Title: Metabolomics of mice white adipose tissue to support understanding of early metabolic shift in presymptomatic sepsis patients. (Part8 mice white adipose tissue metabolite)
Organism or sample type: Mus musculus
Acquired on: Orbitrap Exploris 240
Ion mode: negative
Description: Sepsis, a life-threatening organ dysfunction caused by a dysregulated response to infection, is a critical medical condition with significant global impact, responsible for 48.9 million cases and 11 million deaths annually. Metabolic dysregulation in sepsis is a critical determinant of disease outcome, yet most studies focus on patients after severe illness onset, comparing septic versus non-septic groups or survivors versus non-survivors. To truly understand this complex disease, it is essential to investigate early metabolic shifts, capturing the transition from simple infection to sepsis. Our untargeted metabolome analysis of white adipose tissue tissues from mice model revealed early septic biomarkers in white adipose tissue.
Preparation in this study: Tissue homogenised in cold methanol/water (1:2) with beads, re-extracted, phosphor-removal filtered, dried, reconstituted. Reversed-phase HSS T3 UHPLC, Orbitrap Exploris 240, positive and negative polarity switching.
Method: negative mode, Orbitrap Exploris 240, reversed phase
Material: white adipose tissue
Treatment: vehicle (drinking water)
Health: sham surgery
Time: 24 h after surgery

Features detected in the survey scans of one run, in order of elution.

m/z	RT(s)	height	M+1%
492.794	18	3.2e4	-
416.797	19	8.4e4	-
301.885	19	2.8e4	-
169.945	20	3.8e4	-
171.941	20	3.0e4	-
196.941	20	1.3e5	-
387.794	20	3.5e4	-
142.947	22	5.4e4	-
215.926	22	4.8e4	-
168.946	25	4.2e4	-
462.797	25	3.4e4	-
200.933	27	7.8e4	-
210.885	27	6.3e4	-
334.838	27	1.1e5	-
346.865	27	5.7e4	-
463.794	29	1.2e5	-
151.897	29	4.6e4	-
216.870	29	3.4e4	-
265.851	31	4.4e4	-
424.805	31	3.3e4	30
335.839	31	2.7e4	-
133.907	32	1.0e5	-
315.864	33	9.7e4	-
155.910	33	5.7e4	-
177.845	33	2.9e4	-
208.934	35	3.0e4	-
459.799	35	3.3e4	-
336.835	38	5.5e4	-
418.796	40	4.0e4	-
191.867	40	3.3e4	-
223.839	40	2.6e4	-
179.842	41	2.9e4	-
242.888	42	5.7e4	-
309.856	42	4.4e4	-
320.864	43	2.9e4	-
126.874	43	4.0e4	-
224.921	43	2.9e4	-
646.686	43	2.8e4	-
226.901	44	6.9e4	-
133.907	46	9.9e4	-
141.912	46	4.7e4	-
173.876	46	3.5e4	-
169.907	46	7.5e4	-
210.879	46	4.6e4	-
133.907	49	1.1e5	-
145.881	49	6.2e4	-
500.785	49	3.9e4	-
216.871	49	3.5e4	-
148.879	50	7.9e4	-
107.907	50	3.3e4	-
189.871	51	1.4e5	-
223.902	51	1.3e5	-
143.884	51	9.0e4	-
265.890	51	7.5e4	-
352.853	51	6.8e4	-
103.920	51	4.9e4	-
295.882	51	3.1e4	-
129.936	52	1.2e5	-
213.873	52	1.1e5	-
123.878	52	8.7e4	-
197.808	52	8.6e4	-
91.912	52	8.6e4	-
165.844	52	6.3e4	-
228.846	52	6.3e4	-
159.894	52	6.2e4	-
195.811	52	5.3e4	-
171.879	52	4.7e4	-
157.863	52	4.3e4	-
283.856	52	3.8e4	-
230.843	52	3.7e4	-
203.844	52	3.5e4	-
238.875	52	1.2e5	-
293.885	52	8.1e4	-
255.822	52	6.3e4	-
303.913	52	6.0e4	-
257.819	52	5.0e4	-
199.805	52	4.1e4	-
285.853	52	3.6e4	-
159.860	52	3.3e4	-
119.908	52	2.9e4	-
150.876	52	2.8e4	-
455.787	54	3.7e4	-
195.907	54	3.6e4	-
275.919	57	5.7e4	-
455.759	57	3.7e4	-
248.887	58	3.5e4	-
246.965	59	4.9e4	-
190.888	59	3.6e4	-
183.848	59	3.2e4	-
208.977	59	2.8e4	-
205.936	60	5.8e4	-
240.872	60	4.6e4	-
342.825	60	2.7e4	-
418.895	61	1.3e5	-
248.904	61	8.6e4	-
272.959	61	8.5e4	-
220.909	61	8.1e4	-
365.884	61	8.0e4	-
294.879	61	8.0e4	-
114.989	61	7.5e4	-
580.802	61	6.8e4	-
310.857	61	6.3e4	-
302.874	61	5.7e4	-
144.904	61	5.1e4	-
308.907	61	4.7e4	-
421.841	61	4.5e4	-
182.859	61	4.1e4	-
276.897	61	4.0e4	-
328.894	61	4.0e4	-
452.844	61	3.8e4	-
118.966	61	3.8e4	-
306.869	61	3.6e4	-
291.883	61	3.6e4	-
332.797	61	3.6e4	-
306.909	61	3.4e4	-
454.838	61	3.2e4	-
274.958	61	3.0e4	-
318.891	61	3.0e4	-
149.937	61	3.0e4	-
296.877	61	2.9e4	-
326.792	61	2.9e4	-
140.868	61	2.9e4	-
334.824	61	2.9e4	-
193.839	61	2.8e4	-
324.882	61	2.8e4	-
172.830	62	1.3e5	-
134.875	62	1.2e5	-
180.862	62	8.1e4	-
173.926	62	8.0e4	-
178.865	62	6.8e4	-
85.947	62	5.7e4	-
138.871	62	4.3e4	-
138.869	62	3.6e4	-
119.907	62	3.0e4	-
437.814	63	3.9e4	-
258.916	65	1.3e5	-
242.944	65	8.1e4	-
100.905	65	7.0e4	-
275.904	65	5.5e4	-
299.919	65	3.3e4	-
159.860	67	6.7e4	-
145.941	67	6.2e4	-
104.035	68	7.9e4	-
289.034	68	6.8e4	-
157.863	68	1.2e5	-
132.030	68	1.1e5	-
168.043	69	1.3e5	-
206.840	69	1.2e5	-
110.985	69	1.0e5	-
181.838	70	1.2e5	-
269.938	70	7.6e4	-
249.880	70	5.3e4	-
96.960	70	1.2e5	-
167.841	70	8.3e4	-
159.854	71	1.4e5	-
228.846	71	1.1e5	-
223.840	71	6.6e4	-
143.884	72	1.4e5	-
234.856	72	1.2e5	-
273.827	72	1.1e5	-
275.824	72	1.0e5	-
230.843	72	9.6e4	-
145.881	72	9.4e4	-
176.837	72	9.3e4	-
171.879	72	9.1e4	-
324.094	72	8.8e4	-
178.834	72	7.8e4	-
148.919	72	6.1e4	-
173.876	72	5.0e4	-
184.856	72	4.2e4	-
197.890	72	1.3e5	-
185.866	72	1.2e5	-
159.879	72	1.1e5	-
265.851	72	1.0e5	-
242.888	72	8.5e4	-
122.894	72	8.3e4	-
242.916	72	4.5e4	-
212.884	72	4.1e4	-
261.813	72	4.1e4	-
234.761	72	4.0e4	-
145.862	72	4.0e4	-
131.083	72	3.3e4	-
195.051	72	2.9e4	-
173.104	73	1.2e5	-
185.845	73	1.2e5	-
153.900	73	1.1e5	-
210.867	73	8.4e4	-
161.876	73	5.8e4	-
155.897	73	3.6e4	-
225.846	73	3.5e4	-
337.902	73	3.5e4	-
326.927	73	3.0e4	-
197.852	73	2.9e4	-
313.950	74	1.4e5	-
221.852	74	1.3e5	26
231.879	74	1.3e5	-
172.830	74	1.1e5	-
347.928	74	1.1e5	-
301.926	74	8.5e4	-
228.886	74	8.4e4	-
